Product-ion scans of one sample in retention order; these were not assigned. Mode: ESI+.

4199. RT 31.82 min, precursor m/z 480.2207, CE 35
248.2093[822]; 333.2437[384]; 377.2957[4861]; 395.1458[10000]

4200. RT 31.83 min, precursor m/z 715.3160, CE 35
369.2568[10000]; 407.2037[601]; 697.3105[543]

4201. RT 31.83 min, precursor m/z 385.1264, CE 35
187.0816[911]; 204.8471[1098]; 258.7435[2058]; 271.1205[1425]; 294.8651[10000]; 338.7260[1431]; 341.2171[2466]; 357.3711[962]; 365.7476[1009]; 367.2059[7119]

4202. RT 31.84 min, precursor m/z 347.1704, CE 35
127.0035[1093]; 139.1060[2012]; 157.0333[1360]; 167.0291[1747]; 185.0337[5830]; 287.1413[5981]; 311.1954[5049]; 317.2795[1195]; 329.2610[10000]; 338.0407[1364]

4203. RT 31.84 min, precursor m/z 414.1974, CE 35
120.9359[2216]; 168.9487[1401]; 213.0908[2076]; 231.0924[4602]; 267.0583[1272]; 333.0377[9946]; 350.3946[1542]; 351.1246[5918]; 395.4375[7134]; 396.3602[10000]

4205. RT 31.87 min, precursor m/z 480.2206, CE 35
248.1262[804]; 333.1853[496]; 377.2837[4761]; 395.1540[10000]

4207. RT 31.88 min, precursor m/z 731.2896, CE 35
305.0591[2688]; 349.2196[2344]; 385.1371[2515]; 400.7637[3035]; 526.0621[4043]; 625.0826[2690]; 656.4269[2347]; 711.1805[3032]; 712.8709[10000]; 713.7330[2303]

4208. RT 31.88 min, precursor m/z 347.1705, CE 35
126.9500[1306]; 138.9951[2554]; 157.1226[1775]; 167.0439[2148]; 185.0456[5454]; 287.2278[6421]; 288.3281[891]; 305.2845[773]; 311.0933[6597]; 329.1747[10000]

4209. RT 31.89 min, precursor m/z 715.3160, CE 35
369.2528[10000]; 370.3359[3418]; 454.2578[423]; 561.2770[424]; 593.2195[452]; 600.3915[402]; 650.0799[310]; 698.4326[519]

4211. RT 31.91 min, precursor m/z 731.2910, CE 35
289.1410[2157]; 357.2326[2010]; 514.5856[1860]; 558.3323[2454]; 567.5283[1865]; 583.2753[3167]; 611.2480[2306]; 712.0167[5312]; 713.3331[10000]; 721.9941[2335]

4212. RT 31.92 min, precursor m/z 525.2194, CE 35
229.0031[953]; 326.9206[1100]; 345.0610[1387]; 349.2250[5132]; 363.2937[1378]; 366.8091[982]; 393.4863[1060]; 480.9485[2568]; 507.1110[10000]; 516.2582[2517]

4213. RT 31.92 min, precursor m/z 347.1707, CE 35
126.9648[2025]; 139.0248[4282]; 157.0514[1566]; 167.1194[2003]; 184.9843[5483]; 190.9935[887]; 233.0931[839]; 287.1349[7661]; 311.0418[7251]; 329.1805[10000]

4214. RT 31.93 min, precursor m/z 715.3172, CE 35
369.2220[10000]; 370.2634[1339]

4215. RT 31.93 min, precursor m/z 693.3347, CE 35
447.2059[7354]; 473.1624[6387]; 524.4638[3132]; 531.2812[5381]; 602.2083[5718]; 606.2363[5791]; 672.4334[8013]; 675.3425[10000]; 683.0349[5078]

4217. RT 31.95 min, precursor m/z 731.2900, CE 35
354.2601[2080]; 374.4374[4751]; 433.5108[2080]; 438.4451[2502]; 537.8881[2214]; 616.4400[3191]; 677.2417[2230]; 712.6076[10000]; 713.4458[6865]; 722.1089[9180]

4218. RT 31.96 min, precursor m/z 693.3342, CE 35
329.9285[4729]; 410.3972[2803]; 520.2723[10000]; 561.4100[2798]; 592.9913[3528]; 605.4614[2798]; 656.1004[3286]; 657.0041[2566]; 658.5233[3286]; 675.1943[3284]

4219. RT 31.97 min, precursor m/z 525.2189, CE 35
327.1261[916]; 345.1573[3882]; 349.2417[4617]; 358.9648[1156]; 363.1560[924]; 393.0464[886]; 431.2197[1237]; 450.1966[1410]; 481.3007[1876]; 507.3121[10000]

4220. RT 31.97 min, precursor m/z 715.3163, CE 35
369.2069[10000]; 370.3304[898]

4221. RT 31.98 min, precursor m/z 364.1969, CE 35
120.9532[576]; 167.0334[1791]; 168.1160[1497]; 185.0808[1777]; 186.0713[1443]; 203.0898[1992]; 304.8398[723]; 329.2368[682]; 347.1922[10000]; 353.6842[621]

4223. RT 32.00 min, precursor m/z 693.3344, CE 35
311.3186[3384]; 346.3904[4072]; 432.0305[5137]; 473.3973[10000]; 530.2064[4746]; 666.1101[3728]; 672.2158[5078]; 672.9774[6890]

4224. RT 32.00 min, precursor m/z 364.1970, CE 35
139.1274[519]; 140.1184[877]; 167.0377[994]; 168.0280[2163]; 184.9755[1709]; 185.9809[2510]; 203.0294[1021]; 347.1467[10000]; 348.2321[828]; 356.6558[683]

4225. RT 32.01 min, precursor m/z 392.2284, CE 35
121.0404[1765]; 139.0935[1527]; 140.0227[1886]; 166.9460[10000]; 168.0961[7710]; 185.1222[1659]; 231.1669[8813]; 347.2181[3904]; 349.3665[8940]; 375.2744[8960]

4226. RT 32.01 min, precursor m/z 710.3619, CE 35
206.1327[4797]; 313.1838[5186]; 415.1557[3525]; 442.7290[4231]; 530.2769[10000]; 548.2776[4827]; 557.2000[4187]; 643.6858[3857]; 645.6581[7896]; 691.9078[4189]

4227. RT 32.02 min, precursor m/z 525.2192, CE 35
327.1785[1315]; 345.3519[1373]; 349.2516[6279]; 363.1661[2360]; 393.2969[1567]; 440.7452[4204]; 450.1993[2952]; 487.1236[1995]; 489.2078[1039]; 507.2657[10000]

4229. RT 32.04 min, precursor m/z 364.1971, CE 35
167.1454[1010]; 168.0362[1470]; 184.8215[1974]; 185.8671[1588]; 203.0573[812]; 225.0981[380]; 274.7187[371]; 329.1918[918]; 347.2716[10000]; 348.2691[672]

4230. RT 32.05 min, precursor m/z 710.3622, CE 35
303.1373[6343]; 354.4229[4854]; 363.0385[10000]; 434.8506[6670]; 525.8914[6333]; 581.5540[7109]; 644.9207[4443]; 673.3079[5581]; 689.8793[4807]; 692.3879[8252]

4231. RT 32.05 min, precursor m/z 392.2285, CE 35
121.0156[1552]; 139.0032[4009]; 166.9612[9380]; 167.9911[9155]; 231.1689[10000]; 331.2377[1719]; 347.0605[3459]; 349.1970[7051]; 375.1709[6084]; 384.0827[2406]

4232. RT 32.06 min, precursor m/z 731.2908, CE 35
348.1892[4287]; 385.1655[3689]; 538.2886[2561]; 569.6032[3655]; 581.1260[3528]; 600.3329[2429]; 657.1323[2070]; 697.3654[2566]; 713.7602[3965]; 714.5057[10000]

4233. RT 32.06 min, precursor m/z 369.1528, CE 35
160.9667[1022]; 185.0465[1562]; 189.1520[667]; 203.0426[1454]; 206.0892[1401]; 207.0075[10000]; 327.2010[525]; 341.1689[4514]; 351.2342[2340]; 352.1945[1131]

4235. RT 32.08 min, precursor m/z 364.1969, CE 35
121.1054[806]; 139.0468[1499]; 149.0358[463]; 167.0852[10000]; 180.1819[316]; 185.0876[5918]; 202.2357[501]; 287.2280[668]; 311.0867[768]; 347.2534[1730]

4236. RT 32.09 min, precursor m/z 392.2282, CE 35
120.9872[1412]; 139.0403[1465]; 148.9445[2045]; 167.0112[7651]; 184.9666[803]; 231.1650[626]; 305.1497[521]; 347.1767[10000]; 348.2343[2617]; 374.2379[553]

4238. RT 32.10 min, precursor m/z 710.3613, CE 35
481.5225[6367]; 484.5765[4565]; 506.2571[7417]; 525.2086[7090]; 577.0345[5659]; 661.9553[5649]; 666.6203[6006]; 675.2248[10000]; 692.0937[8916]; 693.5078[5293]

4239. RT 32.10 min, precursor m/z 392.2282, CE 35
121.0510[1957]; 139.1113[3472]; 140.1442[1199]; 167.0940[6133]; 167.9521[5879]; 186.0845[1528]; 231.1656[10000]; 347.2195[2498]; 349.2953[9189]; 375.3281[7212]

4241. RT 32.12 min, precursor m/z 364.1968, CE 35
120.9959[1528]; 139.0525[2432]; 156.9789[377]; 167.0828[10000]; 184.9398[8896]; 287.0234[301]; 311.1207[550]; 346.2418[882]; 347.1276[1865]

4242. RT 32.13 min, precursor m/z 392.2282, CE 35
120.9624[1238]; 139.0912[2717]; 148.9994[4016]; 167.0686[8276]; 231.1068[442]; 279.0339[956]; 305.2172[696]; 347.2023[10000]; 348.2493[5996]; 374.2461[436]

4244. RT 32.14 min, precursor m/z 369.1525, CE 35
161.0364[786]; 185.0383[4985]; 203.0090[1608]; 207.1488[10000]; 254.1227[1192]; 327.2318[1304]; 341.3222[6631]; 351.1835[3811]; 352.1614[1526]; 359.9809[816]

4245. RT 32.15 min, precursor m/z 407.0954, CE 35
363.2233[10000]; 388.1660[692]; 389.2026[395]

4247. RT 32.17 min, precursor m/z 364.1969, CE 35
121.0525[2231]; 139.0660[2732]; 167.0525[9727]; 185.0539[10000]; 202.0997[1014]; 273.9985[716]; 301.0240[515]; 339.0005[392]; 346.2481[1475]; 347.1548[3250]

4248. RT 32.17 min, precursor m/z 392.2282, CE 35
121.0152[1008]; 139.0045[1572]; 148.9907[6655]; 167.0498[10000]; 184.9270[1400]; 231.1696[1114]; 278.9585[1117]; 347.1714[7847]; 348.2082[4536]; 374.1668[946]

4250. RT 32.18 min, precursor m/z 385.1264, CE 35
177.0906[516]; 205.0384[865]; 223.0847[4595]; 289.0214[523]; 339.1567[1652]; 341.1825[1247]; 348.2160[693]; 349.2090[885]; 367.1438[10000]; 368.0600[1266]

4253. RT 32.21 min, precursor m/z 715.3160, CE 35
369.1973[10000]; 581.9067[314]; 615.9993[383]; 635.4282[485]; 640.4378[468]; 707.2834[486]

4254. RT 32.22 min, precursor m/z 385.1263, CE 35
178.0718[798]; 187.0709[637]; 205.1772[1603]; 218.9574[780]; 223.1333[646]; 321.0026[1135]; 339.0865[1334]; 341.2412[1688]; 366.4054[2380]; 367.1729[10000]

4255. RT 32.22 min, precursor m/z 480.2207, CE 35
248.1739[1123]; 333.1926[369]; 377.3413[4653]; 395.1427[10000]

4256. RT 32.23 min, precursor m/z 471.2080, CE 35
284.0656[2998]; 291.3538[2179]; 308.3535[3276]; 309.3186[3816]; 320.7797[7007]; 339.0115[10000]; 341.2171[3511]; 425.1409[1954]; 449.6942[2186]; 453.3046[7676]

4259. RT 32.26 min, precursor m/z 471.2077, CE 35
292.3065[961]; 294.8289[2404]; 304.9424[1102]; 320.8966[5259]; 339.0533[10000]; 428.2002[1317]; 448.3158[1312]; 448.9239[1605]; 452.5203[2445]; 453.2502[3140]

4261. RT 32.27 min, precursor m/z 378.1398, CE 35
166.9498[1428]; 181.0230[1093]; 199.0240[7344]; 230.2125[1215]; 245.0956[1312]; 325.1550[923]; 333.1740[1025]; 334.2668[1533]; 360.3152[5010]; 360.9868[10000]

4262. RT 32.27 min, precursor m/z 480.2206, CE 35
248.0992[686]; 333.1249[609]; 377.3342[4812]; 395.1073[10000]

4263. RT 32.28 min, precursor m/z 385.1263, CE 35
205.0250[1105]; 223.1406[2368]; 231.0699[902]; 269.1340[867]; 309.1851[1225]; 337.2238[1200]; 339.2693[1196]; 340.1251[873]; 341.2923[1528]; 367.1114[10000]

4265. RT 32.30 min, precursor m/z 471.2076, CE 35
158.9468[1166]; 176.9828[1036]; 189.2415[1169]; 289.2023[1100]; 308.3142[1692]; 320.7869[4692]; 339.0785[10000]; 381.4648[1033]; 435.4794[981]; 453.1780[6772]

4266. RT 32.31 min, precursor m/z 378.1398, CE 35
167.1365[659]; 180.0962[931]; 199.0343[5601]; 331.6627[488]; 332.2696[643]; 333.1306[845]; 334.0937[1174]; 360.0709[2898]; 360.9045[10000]; 369.0708[789]

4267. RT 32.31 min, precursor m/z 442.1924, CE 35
298.8347[404]; 320.8763[3022]; 338.8628[10000]; 388.2384[342]; 407.1053[396]; 424.2943[1450]; 430.6634[453]

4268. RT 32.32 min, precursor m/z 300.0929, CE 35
135.9339[10000]; 164.9279[566]

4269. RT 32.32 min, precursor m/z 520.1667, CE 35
165.1171[1548]; 308.9764[9492]; 320.8781[10000]; 323.1676[3591]; 338.9550[7329]; 484.2164[1764]; 484.9625[5581]; 490.9788[1234]; 501.8220[2642]; 503.1677[1399]

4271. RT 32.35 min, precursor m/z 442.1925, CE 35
215.1692[352]; 320.6558[2290]; 338.9401[10000]; 361.1842[465]; 374.0023[356]; 397.7064[435]; 432.8462[314]

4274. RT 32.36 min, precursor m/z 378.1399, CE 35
167.1516[870]; 171.1189[1510]; 179.9713[982]; 199.0611[10000]; 245.1138[2708]; 332.2761[4753]; 334.2136[2341]; 355.3841[793]; 362.9928[1791]; 368.9404[2355]

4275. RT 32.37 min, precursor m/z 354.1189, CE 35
173.9729[3418]; 192.0158[10000]; 335.1893[350]; 336.2167[2219]

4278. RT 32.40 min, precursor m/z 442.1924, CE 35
321.0014[2654]; 338.9808[10000]; 374.2033[483]; 424.2527[703]

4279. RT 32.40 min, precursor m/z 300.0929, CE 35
135.9075[10000]; 164.9725[662]

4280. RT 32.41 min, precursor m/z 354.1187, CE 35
146.0431[310]; 173.9515[3406]; 192.0146[10000]; 335.1621[409]; 336.1678[2186]

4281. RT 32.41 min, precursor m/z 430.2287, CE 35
223.0638[4443]; 281.3098[1829]; 338.9097[1715]; 351.3914[1349]; 384.2373[3176]; 385.4063[2119]; 394.0721[2546]; 396.8517[1370]; 412.6638[10000]; 421.2811[4946]

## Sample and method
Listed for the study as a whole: Petroselinum crispum, blank sample
MS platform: LTQ-FT (Thermo Fisher Scientific)
Sample: organism: Petroselinum crispum; tissue: shoot; cultivar: Paramount; treatment: cultivation shelf grown, 34S labeled
Dataset: LC-MS analysis of parsley
